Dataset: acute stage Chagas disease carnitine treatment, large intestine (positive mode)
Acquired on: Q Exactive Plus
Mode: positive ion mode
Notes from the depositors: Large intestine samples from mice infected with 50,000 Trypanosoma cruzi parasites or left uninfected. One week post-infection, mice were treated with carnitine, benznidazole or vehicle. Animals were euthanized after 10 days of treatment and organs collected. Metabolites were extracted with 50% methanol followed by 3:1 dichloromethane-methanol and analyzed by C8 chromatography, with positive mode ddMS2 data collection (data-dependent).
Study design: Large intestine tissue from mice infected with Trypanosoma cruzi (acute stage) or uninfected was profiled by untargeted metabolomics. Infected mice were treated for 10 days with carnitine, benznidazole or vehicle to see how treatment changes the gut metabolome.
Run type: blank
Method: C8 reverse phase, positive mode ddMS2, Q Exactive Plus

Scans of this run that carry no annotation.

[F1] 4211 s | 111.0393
{"data": [[88.0045, 100], [97.0097, 20], [78.9992, 17], [87.0044, 10], [79.0182, 6], [77.9992, 6], [56.9654, 5], [99.0133, 4], [60.0449, 4], [83.0607, 3]]}

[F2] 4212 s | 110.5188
{"data": [[87.0044, 100], [77.9992, 50], [88.0045, 27], [97.0098, 7], [78.9992, 6], [72.9374, 5], [96.0095, 4], [99.0137, 3], [90.9480, 2], [68.9940, 2]]}

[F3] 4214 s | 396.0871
{"data": [[336.0653, 100], [396.0859, 53], [216.0239, 35], [104.9924, 34], [62.9823, 17], [104.0083, 9], [144.0392, 9], [172.0342, 8], [132.9874, 5], [261.0408, 3]]}

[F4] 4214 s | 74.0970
{"data": [[74.0969, 100], [56.0501, 50], [57.0341, 19], [57.0454, 3], [70.0656, 1], [57.0705, 1]]}

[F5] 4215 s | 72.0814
{"data": [[72.0813, 100], [55.0549, 35], [57.0579, 11], [56.0501, 2], [70.0656, 2], [53.0393, 2], [55.0185, 1]]}

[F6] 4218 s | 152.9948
{"data": [[111.9684, 100], [70.9423, 67], [88.9527, 19], [129.9788, 14], [152.9947, 13], [83.0495, 6], [56.9654, 6], [89.0022, 5], [112.0178, 3], [113.9638, 3]]}

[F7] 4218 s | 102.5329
{"data": [[56.9654, 100], [79.0183, 45], [70.0131, 43], [88.0234, 7], [74.0968, 3], [59.0609, 3], [61.0079, 2], [57.0707, 2], [56.0166, 2], [86.9374, 2]]}

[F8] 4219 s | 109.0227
{"data": [[86.0067, 100], [77.0015, 51], [109.0225, 6], [95.0119, 5], [70.9423, 5], [82.0655, 4], [88.9527, 3], [67.0547, 3], [98.0141, 3], [74.9980, 2]]}

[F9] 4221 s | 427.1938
{"data": [[427.1929, 100], [213.0728, 13], [237.1088, 13], [323.1454, 12], [299.1086, 6], [195.0616, 4], [61.0260, 3], [265.9716, 3], [110.9756, 2], [118.9082, 2]]}

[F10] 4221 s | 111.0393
{"data": [[88.0045, 100], [97.0097, 22], [78.9993, 15], [87.0042, 9], [56.9654, 6], [77.9992, 5], [79.0182, 4], [99.0133, 3], [60.0451, 3], [83.0608, 2]]}

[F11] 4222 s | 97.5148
{"data": [[56.9654, 100], [70.0656, 14], [56.0501, 11], [69.0453, 7], [80.0498, 4], [57.0453, 2], [55.0548, 2], [80.0134, 2], [81.0450, 2], [53.0391, 1]]}

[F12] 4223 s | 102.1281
{"data": [[56.9655, 100], [79.0184, 55], [70.0131, 48], [102.1279, 12], [61.0079, 9], [88.0235, 6], [74.0968, 2], [58.0657, 2], [60.0449, 2], [84.0812, 1]]}

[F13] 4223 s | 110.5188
{"data": [[87.0044, 100], [77.9992, 53], [88.0046, 32], [72.9375, 7], [97.0096, 6], [96.0098, 4], [78.9994, 4], [90.9480, 4], [108.9583, 1], [68.9939, 1]]}

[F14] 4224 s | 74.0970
{"data": [[74.0969, 100], [56.0501, 49], [57.0341, 18], [57.0453, 3], [70.0656, 1], [57.0705, 1]]}

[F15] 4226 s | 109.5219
{"data": [[87.0044, 100], [77.9992, 55], [96.0096, 4], [72.9375, 4], [86.0067, 4], [90.9481, 2], [68.9939, 2], [77.0015, 1]]}

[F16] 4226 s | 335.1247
{"data": [[335.1247, 100], [56.9654, 8], [145.0519, 4], [139.0574, 4]]}

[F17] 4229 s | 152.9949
{"data": [[111.9684, 100], [70.9423, 74], [88.9527, 18], [129.9788, 14], [152.9946, 12], [83.0495, 7], [56.9654, 7], [89.0022, 5], [112.0177, 3], [113.9638, 3]]}

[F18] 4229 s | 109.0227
{"data": [[86.0067, 100], [77.0015, 53], [109.0224, 7], [95.0118, 4], [82.0654, 4], [88.9526, 3], [98.0140, 3], [70.9422, 3], [89.0088, 2], [67.0547, 2]]}

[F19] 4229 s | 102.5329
{"data": [[56.9654, 100], [79.0183, 42], [70.0131, 35], [59.0610, 7], [88.0234, 4], [61.0078, 4], [84.0812, 3], [74.0967, 2], [60.0813, 2], [92.9618, 2]]}

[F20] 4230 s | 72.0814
{"data": [[72.0813, 100], [55.0549, 36], [57.0580, 11], [56.0501, 3], [70.0656, 2], [55.0185, 2], [53.0393, 1]]}

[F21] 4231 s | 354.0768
{"data": [[354.0764, 100], [132.9870, 84], [244.0785, 34], [104.9924, 22], [336.0646, 22], [62.9823, 15], [216.0239, 14], [146.0188, 11], [70.0892, 11], [226.0680, 11]]}

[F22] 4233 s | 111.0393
{"data": [[88.0045, 100], [97.0097, 21], [78.9992, 18], [87.0044, 12], [77.9992, 11], [56.9654, 6], [99.0137, 5], [79.0182, 4], [60.0449, 3], [68.0079, 1]]}

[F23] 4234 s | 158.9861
{"data": [[117.9595, 100], [76.9334, 54], [97.9915, 44], [116.0018, 35], [58.9611, 35], [90.9769, 23], [134.0123, 13], [135.9698, 12], [94.9436, 12], [158.9859, 12]]}

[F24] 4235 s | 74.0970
{"data": [[74.0969, 100], [56.0501, 53], [57.0341, 21], [57.0453, 4], [70.0656, 1], [57.0705, 1]]}

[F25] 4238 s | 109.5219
{"data": [[87.0044, 100], [77.9992, 56], [72.9376, 4], [96.0095, 4], [86.0066, 4], [90.9480, 3], [68.9939, 2], [77.0015, 1]]}

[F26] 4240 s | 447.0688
{"data": [[346.0205, 100], [82.0656, 55], [131.9743, 52], [286.0003, 49], [181.9900, 47], [132.9582, 44], [225.9789, 36], [197.9845, 36], [239.9945, 32], [144.9579, 28]]}

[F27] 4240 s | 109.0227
{"data": [[86.0067, 100], [77.0015, 52], [109.0225, 6], [95.0120, 5], [82.0656, 5], [88.9527, 4], [67.0548, 3], [70.9423, 3], [98.0141, 3], [67.9960, 2]]}

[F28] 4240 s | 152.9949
{"data": [[111.9684, 100], [70.9423, 76], [88.9527, 20], [129.9788, 14], [152.9947, 12], [89.0023, 6], [56.9654, 6], [83.0496, 6], [112.0179, 3], [113.9637, 3]]}

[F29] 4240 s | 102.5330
{"data": [[56.9654, 100], [70.0130, 34], [79.0182, 33], [88.0235, 7], [59.0609, 4], [61.0079, 4], [85.0287, 2], [53.0137, 2], [60.0812, 2], [97.0637, 2]]}

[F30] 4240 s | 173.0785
{"data": [[173.0783, 100], [131.9296, 50], [90.9035, 41], [149.9400, 36], [56.9654, 13], [131.9743, 13], [86.0966, 11], [113.9635, 6], [108.9139, 4], [130.0646, 3]]}

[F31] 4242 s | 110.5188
{"data": [[87.0044, 100], [77.9992, 49], [88.0045, 31], [72.9376, 6], [96.0097, 6], [97.0098, 5], [78.9994, 5], [90.9480, 4], [99.0133, 3], [68.9938, 1]]}

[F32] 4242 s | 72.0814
{"data": [[72.0813, 100], [55.0549, 35], [57.0580, 12], [56.0502, 2], [53.0393, 2], [70.0656, 1], [55.0185, 1]]}

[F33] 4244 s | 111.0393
{"data": [[88.0045, 100], [97.0098, 20], [78.9992, 15], [87.0043, 11], [56.9655, 6], [77.9992, 5], [79.0183, 4], [99.0133, 3], [83.0608, 3], [60.0449, 3]]}

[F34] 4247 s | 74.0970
{"data": [[74.0969, 100], [56.0501, 50], [57.0341, 20], [57.0454, 3], [70.0656, 1], [57.0706, 1]]}

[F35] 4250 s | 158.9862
{"data": [[117.9596, 100], [76.9334, 56], [97.9916, 42], [116.0019, 31], [58.9611, 31], [90.9770, 21], [94.9438, 14], [158.9859, 13], [135.9697, 12], [56.9654, 11]]}

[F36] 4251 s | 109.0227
{"data": [[86.0067, 100], [77.0015, 56], [95.0121, 5], [70.9422, 5], [109.0224, 5], [82.0656, 4], [98.0150, 3], [88.9527, 3], [74.9981, 3], [87.0044, 3]]}

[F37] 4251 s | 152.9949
{"data": [[111.9685, 100], [70.9423, 69], [88.9527, 18], [129.9789, 15], [152.9947, 12], [56.9654, 6], [83.0495, 5], [89.0023, 5], [112.0180, 4], [93.0700, 3]]}

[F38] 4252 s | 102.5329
{"data": [[56.9654, 100], [79.0183, 43], [70.0131, 35], [71.0483, 8], [59.0609, 5], [60.0813, 2], [61.0079, 2], [88.0239, 2], [88.9369, 2], [50.0787, 2]]}

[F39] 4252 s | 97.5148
{"data": [[56.9654, 100], [56.0502, 14], [70.0657, 12], [69.0451, 5], [80.0498, 4], [57.0453, 4], [80.0135, 2], [55.0550, 2], [81.0450, 2]]}

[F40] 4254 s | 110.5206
{"data": [[87.0044, 100], [77.9992, 54], [88.0046, 33], [72.9376, 7], [97.0098, 6], [78.9993, 5], [90.9480, 5], [96.0096, 4], [99.0139, 4], [90.0085, 3]]}

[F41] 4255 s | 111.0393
{"data": [[88.0045, 100], [97.0098, 20], [78.9993, 16], [87.0043, 13], [77.9992, 5], [56.9655, 5], [60.0449, 4], [70.0907, 4], [79.0182, 3], [99.0132, 3]]}

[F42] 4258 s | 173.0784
{"data": [[173.0785, 100], [90.9035, 40], [131.9297, 35], [149.9402, 34], [86.0968, 12], [56.9654, 12], [131.9742, 12], [113.9638, 7], [130.0466, 4], [108.9141, 4]]}

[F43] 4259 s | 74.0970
{"data": [[74.0969, 100], [56.0501, 51], [57.0341, 20], [57.0453, 3], [70.0657, 1], [57.0705, 1]]}

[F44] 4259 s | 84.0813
{"data": [[84.0811, 100], [56.0501, 22], [55.0549, 2], [67.0548, 2], [69.0579, 1], [57.0535, 1]]}

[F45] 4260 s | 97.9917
{"data": [[56.9655, 100], [70.0657, 8], [57.0453, 4], [56.0500, 2], [70.8783, 2], [81.0450, 2], [80.0502, 2], [56.9428, 1]]}

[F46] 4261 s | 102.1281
{"data": [[56.9654, 100], [79.0183, 40], [70.0131, 38], [102.1278, 10], [61.0079, 8], [88.0235, 7], [85.0289, 2], [58.0657, 2], [74.0969, 1], [72.0812, 1]]}

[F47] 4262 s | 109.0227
{"data": [[86.0067, 100], [77.0015, 56], [82.0654, 5], [95.0119, 5], [109.0223, 5], [70.9422, 4], [88.9526, 4], [98.0144, 3], [67.0547, 3], [70.0444, 3]]}

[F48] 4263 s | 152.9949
{"data": [[111.9684, 100], [70.9423, 78], [88.9527, 19], [129.9788, 16], [152.9947, 13], [83.0495, 7], [56.9654, 7], [89.0023, 5], [113.9635, 3], [112.0178, 3]]}

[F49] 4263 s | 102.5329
{"data": [[56.9654, 100], [79.0183, 46], [70.0131, 39], [61.0079, 8], [88.0236, 8], [59.0610, 4], [88.0555, 3], [74.0970, 2], [60.0809, 2], [65.8849, 2]]}

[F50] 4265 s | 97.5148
{"data": [[56.9654, 100], [70.0656, 14], [56.0501, 12], [69.0453, 8], [80.0498, 2], [80.0134, 2], [81.0452, 2], [57.0454, 2], [55.0549, 1], [53.0392, 1]]}

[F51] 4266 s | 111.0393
{"data": [[88.0045, 100], [97.0098, 18], [78.9993, 16], [87.0043, 12], [77.9992, 7], [56.9654, 6], [79.0182, 4], [60.0449, 4], [70.0878, 2], [83.0606, 1]]}

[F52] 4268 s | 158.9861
{"data": [[117.9595, 100], [76.9334, 49], [97.9916, 39], [116.0019, 28], [58.9611, 27], [90.9769, 19], [94.9438, 16], [135.9700, 13], [136.0080, 10], [158.9857, 10]]}

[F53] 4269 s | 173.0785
{"data": [[173.0783, 100], [90.9035, 46], [131.9297, 46], [149.9402, 36], [56.9654, 15], [86.0967, 15], [131.9741, 11], [113.9637, 6], [72.9375, 5], [154.9896, 5]]}

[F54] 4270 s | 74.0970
{"data": [[74.0969, 100], [56.0501, 46], [57.0341, 17], [57.0453, 3], [70.0655, 1], [57.0705, 1]]}

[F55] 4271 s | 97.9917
{"data": [[56.9654, 100], [70.0656, 9], [80.0498, 2], [56.0501, 2], [57.0452, 2]]}

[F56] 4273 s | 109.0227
{"data": [[86.0067, 100], [77.0015, 56], [109.0227, 5], [95.0119, 5], [82.0656, 5], [70.9422, 4], [98.0134, 3], [88.9526, 3], [67.0547, 3], [70.0450, 3]]}

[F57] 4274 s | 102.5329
{"data": [[56.9654, 100], [79.0183, 52], [70.0131, 30], [88.0234, 5], [71.0637, 5], [61.0078, 5]]}

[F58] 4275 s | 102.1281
{"data": [[56.9654, 100], [79.0183, 51], [70.0131, 47], [102.1280, 15], [61.0079, 9], [88.0235, 7], [74.0968, 2], [60.0451, 1], [58.0657, 1], [60.0813, 1]]}

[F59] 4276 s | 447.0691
{"data": [[346.0211, 100], [82.0655, 65], [181.9892, 58], [132.9581, 50], [131.9744, 50], [286.0007, 44], [225.9797, 40], [197.9848, 39], [224.0005, 33], [226.0160, 31]]}

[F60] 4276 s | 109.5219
{"data": [[87.0044, 100], [77.9992, 55], [72.9375, 5], [96.0095, 4], [86.0067, 3], [90.9482, 3], [68.9939, 2], [77.0015, 2]]}

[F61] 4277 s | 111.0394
{"data": [[88.0046, 100], [97.0098, 23], [78.9993, 15], [87.0044, 11], [77.9992, 6], [56.9655, 5], [79.0182, 4], [99.0138, 3], [60.0450, 3], [70.0656, 2]]}

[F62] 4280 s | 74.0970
{"data": [[74.0969, 100], [56.0502, 52], [57.0342, 20], [57.0454, 4], [70.0657, 1], [57.0705, 1]]}

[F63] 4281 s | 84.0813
{"data": [[84.0811, 100], [56.0501, 21], [67.0548, 2], [55.0549, 2], [57.0535, 1]]}

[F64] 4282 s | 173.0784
{"data": [[173.0784, 100], [90.9035, 51], [131.9298, 49], [149.9402, 36], [131.9743, 14], [56.9654, 14], [86.0967, 12], [113.9639, 7], [121.0409, 5], [130.0461, 5]]}

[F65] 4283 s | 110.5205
{"data": [[87.0044, 100], [77.9992, 58], [88.0045, 31], [72.9376, 7], [97.0098, 6], [78.9992, 5], [96.0095, 4], [90.9479, 4], [99.0139, 4], [68.9938, 2]]}

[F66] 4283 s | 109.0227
{"data": [[86.0067, 100], [77.0015, 56], [109.0227, 5], [82.0655, 5], [70.9422, 4], [95.0120, 4], [67.0548, 3], [88.9526, 3], [89.0085, 3], [98.0144, 3]]}

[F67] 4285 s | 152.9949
{"data": [[111.9684, 100], [70.9423, 74], [88.9527, 19], [129.9788, 14], [152.9946, 13], [56.9654, 7], [83.0496, 5], [89.0023, 5], [112.0178, 3], [112.0869, 3]]}

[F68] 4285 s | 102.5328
{"data": [[56.9655, 100], [79.0183, 36], [70.0131, 27], [88.0233, 7], [61.0078, 4], [59.0610, 3], [74.0967, 2]]}

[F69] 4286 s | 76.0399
{"data": [[58.0658, 100], [76.0398, 80], [59.0372, 57], [58.0294, 14], [56.0502, 2], [58.9956, 2], [59.0735, 1]]}

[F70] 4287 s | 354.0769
{"data": [[354.0760, 100], [132.9870, 81], [244.0785, 41], [104.9923, 23], [62.9822, 19], [336.0649, 18], [216.0244, 14], [146.0183, 12], [72.0812, 10], [104.0085, 8]]}

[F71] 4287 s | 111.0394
{"data": [[88.0045, 100], [97.0098, 19], [87.0042, 14], [78.9992, 12], [77.9991, 9], [56.9655, 7], [79.0184, 4], [60.0449, 3], [90.0077, 3], [99.0135, 3]]}

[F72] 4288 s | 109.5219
{"data": [[87.0043, 100], [77.9991, 57], [72.9374, 4], [96.0094, 4], [86.0068, 3], [68.9939, 2], [90.9480, 2], [77.0015, 2]]}

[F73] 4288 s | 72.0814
{"data": [[72.0812, 100], [55.0549, 35], [57.0579, 11], [56.0501, 2], [70.0656, 2], [53.0392, 2], [55.0185, 1]]}

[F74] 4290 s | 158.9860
{"data": [[117.9595, 100], [76.9333, 55], [97.9915, 39], [58.9611, 30], [116.0019, 29], [90.9769, 20], [135.9699, 13], [94.9438, 12], [158.9857, 11], [115.0468, 11]]}

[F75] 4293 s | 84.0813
{"data": [[84.0811, 100], [56.0501, 20], [55.0549, 2], [67.0547, 1]]}

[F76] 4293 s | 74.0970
{"data": [[74.0969, 100], [56.0501, 54], [57.0341, 21], [57.0453, 4], [70.0656, 1], [57.0704, 1]]}

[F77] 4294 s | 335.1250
{"data": [[335.1242, 100], [56.9654, 13], [266.8975, 10], [84.9603, 8], [64.9777, 7], [90.9768, 7], [197.8824, 7], [58.8989, 6]]}

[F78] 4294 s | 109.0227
{"data": [[86.0067, 100], [77.0015, 53], [109.0225, 6], [70.9422, 5], [82.0655, 5], [95.0118, 4], [88.9526, 4], [98.0152, 3], [67.0548, 2], [56.9655, 2]]}

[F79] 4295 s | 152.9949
{"data": [[111.9685, 100], [70.9423, 76], [88.9527, 18], [129.9789, 15], [152.9947, 12], [89.0023, 6], [56.9655, 6], [83.0495, 5], [112.0178, 3], [113.9637, 2]]}

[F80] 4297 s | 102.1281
{"data": [[56.9654, 100], [70.0131, 48], [79.0183, 43], [102.1279, 14], [88.0235, 8], [61.0078, 5], [74.0605, 2], [74.0967, 1], [84.0809, 1], [72.0813, 1]]}

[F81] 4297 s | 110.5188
{"data": [[87.0044, 100], [77.9992, 45], [88.0046, 29], [97.0101, 6], [72.9376, 5], [96.0097, 5], [90.9479, 3], [78.9994, 3], [99.0134, 3], [90.0084, 1]]}

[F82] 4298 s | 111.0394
{"data": [[88.0045, 100], [78.9994, 20], [97.0098, 19], [87.0043, 11], [56.9655, 8], [79.0182, 6], [77.9992, 5], [60.0450, 4], [99.0133, 4], [71.0500, 3]]}

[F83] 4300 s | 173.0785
{"data": [[173.0784, 100], [131.9296, 41], [90.9035, 40], [149.9401, 34], [86.0968, 13], [56.9655, 11], [131.9745, 10], [113.9637, 5], [72.9376, 5], [130.0646, 4]]}

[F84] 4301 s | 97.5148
{"data": [[56.9654, 100], [70.0656, 15], [56.0501, 11], [69.0453, 5], [80.0502, 2], [80.0137, 2], [81.0451, 1], [57.0455, 1], [54.0346, 1]]}

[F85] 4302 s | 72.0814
{"data": [[72.0813, 100], [55.0549, 37], [57.0579, 11], [56.0502, 2], [70.0656, 2], [53.0393, 1], [55.0185, 1]]}

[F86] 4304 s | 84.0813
{"data": [[84.0811, 100], [56.0501, 21], [67.0547, 2], [55.0549, 2], [82.0656, 1]]}

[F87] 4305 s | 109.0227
{"data": [[86.0067, 100], [77.0015, 54], [82.0657, 5], [109.0225, 5], [95.0121, 5], [70.9422, 4], [98.0133, 4], [87.0043, 3], [88.9526, 3], [67.0546, 2]]}

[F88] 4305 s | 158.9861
{"data": [[117.9595, 100], [76.9334, 55], [97.9916, 54], [58.9611, 38], [116.0019, 34], [90.9769, 23], [94.9438, 13], [158.9860, 12], [136.0080, 12], [135.9701, 11]]}

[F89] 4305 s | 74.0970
{"data": [[74.0969, 100], [56.0501, 51], [57.0341, 20], [57.0454, 4], [70.0656, 1], [57.0706, 1]]}

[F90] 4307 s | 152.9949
{"data": [[111.9685, 100], [70.9423, 72], [88.9527, 19], [129.9789, 15], [152.9947, 13], [83.0496, 6], [56.9655, 6], [89.0022, 6], [113.9638, 3], [112.0179, 3]]}

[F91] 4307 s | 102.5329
{"data": [[56.9655, 100], [70.0131, 40], [79.0183, 38], [61.0080, 7], [88.0235, 4], [59.0610, 3], [60.0813, 2], [74.0603, 2]]}

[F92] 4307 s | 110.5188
{"data": [[87.0044, 100], [77.9992, 57], [88.0046, 27], [78.9994, 7], [72.9375, 7], [97.0098, 6], [99.0136, 5], [90.9480, 4], [96.0096, 4], [108.9583, 3]]}

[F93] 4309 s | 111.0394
{"data": [[88.0046, 100], [97.0098, 21], [78.9993, 15], [87.0044, 11], [77.9992, 7], [56.9655, 4], [79.0183, 4], [60.0449, 3], [83.0607, 1], [70.0656, 1]]}

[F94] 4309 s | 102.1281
{"data": [[56.9655, 100], [79.0183, 43], [70.0131, 41], [102.1281, 13], [88.0235, 9], [61.0079, 7], [70.0383, 5], [84.0813, 1], [58.0656, 1], [74.0968, 1]]}

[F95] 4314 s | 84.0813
{"data": [[84.0811, 100], [56.0501, 21], [55.0549, 2], [67.0548, 2], [82.0655, 1]]}

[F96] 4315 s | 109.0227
{"data": [[86.0067, 100], [77.0015, 57], [109.0223, 5], [82.0655, 4], [88.9528, 4], [95.0121, 4], [70.9422, 4], [67.0547, 3], [74.9980, 2], [87.0044, 2]]}

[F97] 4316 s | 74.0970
{"data": [[74.0969, 100], [56.0501, 49], [57.0341, 20], [57.0453, 3], [70.0655, 1], [57.0705, 1]]}

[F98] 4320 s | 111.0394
{"data": [[88.0045, 100], [97.0097, 20], [78.9993, 18], [87.0044, 11], [56.9654, 7], [60.0450, 4], [77.9992, 4], [79.0181, 4], [99.0133, 4], [83.0607, 2]]}

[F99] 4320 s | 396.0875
{"data": [[336.0653, 100], [396.0862, 50], [104.9925, 39], [216.0237, 38], [62.9822, 20], [104.0083, 14], [132.9870, 13], [172.0343, 10], [144.0394, 8], [268.0776, 3]]}

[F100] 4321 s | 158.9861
{"data": [[117.9595, 100], [76.9334, 51], [97.9915, 39], [58.9611, 33], [116.0019, 28], [90.9769, 20], [94.9438, 16], [135.9699, 14], [158.9860, 14], [136.0078, 11]]}

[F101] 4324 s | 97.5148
{"data": [[56.9654, 100], [56.0502, 14], [70.0657, 14], [69.0453, 6], [80.0498, 4], [57.0453, 1], [80.0134, 1], [54.0344, 1], [56.9430, 1], [55.0548, 1]]}

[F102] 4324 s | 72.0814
{"data": [[72.0813, 100], [55.0549, 34], [57.0580, 10], [56.0502, 2], [53.0393, 2], [70.0657, 2], [55.0186, 1]]}

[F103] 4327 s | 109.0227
{"data": [[86.0067, 100], [77.0015, 54], [109.0225, 6], [95.0120, 5], [70.9422, 4], [82.0654, 3], [98.0140, 3], [67.0547, 3], [88.9527, 2], [74.9981, 2]]}

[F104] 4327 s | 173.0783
{"data": [[173.0784, 100], [90.9035, 42], [131.9297, 41], [149.9402, 30], [86.0967, 12], [131.9746, 11], [56.9655, 11], [113.9641, 8], [130.0460, 6], [97.9915, 2]]}

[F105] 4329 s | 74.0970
{"data": [[74.0969, 100], [56.0502, 49], [57.0342, 19], [57.0454, 3], [70.0656, 1], [57.0705, 1]]}

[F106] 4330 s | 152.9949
{"data": [[111.9685, 100], [70.9423, 72], [88.9527, 17], [129.9789, 15], [152.9947, 12], [56.9655, 7], [83.0496, 6], [89.0024, 5], [113.9638, 3], [112.0178, 3]]}

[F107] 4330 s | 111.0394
{"data": [[88.0046, 100], [97.0098, 20], [78.9994, 17], [87.0045, 12], [77.9993, 7], [56.9655, 7], [79.0182, 4], [99.0138, 4], [60.0450, 3], [83.0608, 3]]}

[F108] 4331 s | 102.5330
{"data": [[56.9655, 100], [70.0131, 40], [79.0184, 38], [61.0079, 9], [88.0235, 9], [59.0610, 9], [60.0816, 3], [74.0969, 2], [84.0810, 2], [53.0026, 2]]}

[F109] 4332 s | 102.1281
{"data": [[56.9655, 100], [79.0184, 50], [70.0131, 41], [102.1279, 11], [61.0080, 7], [88.0234, 5], [74.0968, 1], [60.0813, 1]]}

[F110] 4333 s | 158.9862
{"data": [[117.9596, 100], [76.9334, 50], [97.9916, 44], [58.9611, 33], [116.0020, 30], [90.9770, 21], [135.9700, 13], [158.9859, 12], [136.0080, 12], [134.0122, 11]]}

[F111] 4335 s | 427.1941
{"data": [[427.1913, 100], [323.1448, 12], [237.1089, 11], [213.0717, 10], [299.1098, 6], [195.0632, 4], [265.9702, 3], [56.9654, 2]]}

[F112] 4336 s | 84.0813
{"data": [[84.0811, 100], [56.0502, 19], [67.0548, 2], [55.0549, 2]]}

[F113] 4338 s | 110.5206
{"data": [[87.0044, 100], [77.9992, 56], [88.0045, 27], [72.9376, 6], [97.0097, 5], [78.9992, 5], [90.9480, 4], [96.0096, 4], [99.0140, 4], [56.9655, 2]]}

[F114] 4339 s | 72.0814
{"data": [[72.0813, 100], [55.0549, 33], [57.0579, 10], [56.0501, 2], [53.0392, 2], [70.0657, 1], [55.0184, 1]]}

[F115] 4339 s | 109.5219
{"data": [[87.0044, 100], [77.9992, 51], [72.9375, 5], [96.0096, 3], [90.9478, 2], [86.0068, 2], [68.9940, 2], [77.0015, 1]]}

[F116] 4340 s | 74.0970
{"data": [[74.0969, 100], [56.0501, 51], [57.0341, 20], [57.0454, 4], [70.0655, 1], [57.0704, 1], [69.9640, 1]]}

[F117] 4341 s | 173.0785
{"data": [[173.0784, 100], [90.9035, 48], [131.9297, 46], [149.9402, 34], [56.9654, 14], [86.0968, 12], [131.9745, 10], [113.9637, 7], [72.9375, 6], [130.0465, 5]]}

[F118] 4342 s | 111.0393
{"data": [[88.0045, 100], [97.0097, 20], [78.9993, 14], [87.0044, 12], [56.9654, 7], [77.9992, 7], [79.0183, 6], [60.0450, 4], [83.0607, 3], [90.0085, 2]]}
